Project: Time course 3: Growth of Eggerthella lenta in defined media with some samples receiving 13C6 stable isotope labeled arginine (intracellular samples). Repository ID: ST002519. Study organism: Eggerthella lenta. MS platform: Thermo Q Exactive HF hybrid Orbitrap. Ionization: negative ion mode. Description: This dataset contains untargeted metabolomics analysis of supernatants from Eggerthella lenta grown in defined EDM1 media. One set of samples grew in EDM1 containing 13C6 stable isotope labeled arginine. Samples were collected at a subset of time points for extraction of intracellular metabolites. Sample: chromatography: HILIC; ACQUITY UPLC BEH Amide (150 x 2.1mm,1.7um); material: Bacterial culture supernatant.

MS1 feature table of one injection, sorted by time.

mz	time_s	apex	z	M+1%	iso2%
195.855	405	9.2e3	-	-	-
135.902	406	2.8e4	-	-	-
148.910	406	1.8e4	-	-	-
227.895	406	1.7e4	-	-	-
119.924	406	1.6e4	-	-	-
212.937	406	1.4e4	-	-	-
197.852	406	1.1e4	-	-	-
115.915	406	3.9e4	-	-	-
222.830	406	2.5e4	-	-	-
85.947	406	1.6e4	-	-	-
100.940	406	1.6e4	-	-	-
116.012	406	1.3e4	-	-	-
335.835	406	1.2e4	-	-	-
273.884	406	1.0e4	-	-	-
174.840	406	9.6e3	-	-	-
327.859	407	6.9e4	-	-	-
225.897	407	6.2e4	-	-	-
319.771	407	5.6e4	-	-	-
236.953	407	2.9e4	-	-	-
194.898	407	2.7e4	-	-	-
198.851	407	2.1e4	-	-	-
145.931	407	2.1e4	-	-	-
64.456	407	1.2e4	-	-	-
118.900	407	1.2e4	-	-	-
193.900	407	1.0e4	-	-	-
144.954	408	6.8e4	-	-	-
269.845	408	5.7e4	-	-	-
281.950	408	2.6e4	-	-	-
130.936	408	2.6e4	-	-	-
134.922	408	2.1e4	-	-	-
175.909	408	1.7e4	-	-	-
296.829	408	1.6e4	-	-	-
144.913	408	1.3e4	-	-	-
215.010	408	1.2e4	-	-	-
92.026	408	1.2e4	-	-	-
220.873	408	9.9e3	-	-	-
192.933	408	9.9e3	-	-	-
171.947	409	2.0e4	-	-	-
260.916	409	1.9e4	-	-	-
290.854	409	1.8e4	-	-	-
